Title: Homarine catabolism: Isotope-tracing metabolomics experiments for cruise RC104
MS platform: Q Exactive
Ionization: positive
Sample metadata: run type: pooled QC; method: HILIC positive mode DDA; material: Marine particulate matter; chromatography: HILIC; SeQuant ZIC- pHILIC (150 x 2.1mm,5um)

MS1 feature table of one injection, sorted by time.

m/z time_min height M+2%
236.1126 12.73 8.8e3 -
382.9579 12.73 8.2e3 -
328.9774 12.75 4.3e4 -
215.0883 12.75 1.6e4 -
69.0454 12.75 1.5e4 -
120.1020 12.75 1.3e4 -
480.9393 12.75 1.1e4 -
123.0156 12.75 1.0e4 -
215.1454 12.75 8.9e3 -
161.0960 12.77 2.0e4 -
219.0224 12.77 1.1e4 -
186.0775 12.77 1.1e4 -
500.9473 12.77 1.0e4 -
204.0865 12.77 7.9e3 -
198.1276 12.80 1.3e4 -
153.0900 12.80 1.0e4 -
175.1229 12.80 8.9e3 -
74.0242 12.80 8.8e3 -
684.2549 12.82 2.4e4 -
161.1283 12.82 1.6e4 -
236.0166 12.82 1.6e4 -
222.0239 12.82 1.3e4 -
186.1851 12.82 1.2e4 -
183.0784 12.82 9.4e3 -
394.0064 12.82 9.3e3 -
217.1068 12.82 9.2e3 -
98.9845 12.84 6.6e4 -
173.0209 12.84 5.8e4 -
418.9515 12.84 1.4e4 -
294.9785 12.84 1.2e4 -
304.2477 12.84 9.0e3 -
329.9639 12.84 8.8e3 -
177.0508 12.84 8.7e3 -
96.0448 12.84 8.3e3 -
164.6119 12.84 8.2e3 -
197.0406 12.87 2.6e4 -
304.9365 12.87 8.8e3 -
221.0232 12.89 4.1e4 -
131.1178 12.89 2.9e4 -
277.0431 12.89 1.8e4 -
115.0601 12.89 1.7e4 -
123.3942 12.89 1.5e4 -
88.0398 12.89 1.4e4 -
417.1596 12.89 9.6e3 -
130.1339 12.89 9.3e3 -
193.1335 12.89 8.8e3 -
95.0495 12.91 3.6e4 -
238.0670 12.91 2.3e4 -
123.0554 12.91 9.2e3 -
134.0963 12.91 8.2e3 -
212.9857 12.94 2.9e4 -
215.0889 12.94 1.7e4 -
454.9600 12.94 1.1e4 -
165.1465 12.94 1.1e4 -
164.0336 12.94 1.1e4 -
846.3068 12.96 1.6e4 -
439.1291 12.96 1.2e4 -
184.0372 12.96 1.1e4 -
278.0468 12.96 9.5e3 -
286.9852 12.96 8.4e3 -
123.0073 12.99 2.3e4 -
140.0106 12.99 2.1e4 -
462.2177 12.99 1.7e4 -
164.1280 12.99 1.3e4 -
117.1389 12.99 8.0e3 -
144.0517 13.01 1.8e4 -
139.9878 13.01 8.0e3 -
140.0148 13.03 2.3e4 -
201.0344 13.03 2.2e4 -
106.0527 13.03 1.3e4 -
97.0845 13.03 9.9e3 -
324.1235 13.03 9.7e3 -
330.9749 13.03 9.6e3 -
83.0177 13.03 8.7e3 -
187.1262 13.03 8.0e3 -
255.9621 13.03 8.0e3 -
95.0495 13.06 2.9e4 -
123.0153 13.06 1.2e4 -
234.1850 13.06 9.8e3 -
74.0328 13.06 9.7e3 -
130.1339 13.06 8.8e3 -
186.9439 13.06 7.9e3 -
453.9737 13.08 1.8e4 -
350.0166 13.08 1.0e4 -
212.9382 13.08 9.6e3 -
165.0639 13.10 6.3e4 -
199.0058 13.10 5.8e4 -
124.0038 13.10 2.8e4 -
401.0604 13.10 1.5e4 -
312.0159 13.10 8.7e3 -
277.1391 13.13 1.7e4 -
153.0901 13.13 8.5e3 -
170.0116 13.15 2.6e4 -
325.0428 13.15 1.0e4 -
104.0372 13.15 8.5e3 -
88.1126 13.17 1.3e4 -
86.0799 13.17 1.3e4 -
502.9142 13.17 1.2e4 -
253.9520 13.17 8.6e3 -
124.0063 13.17 8.0e3 -
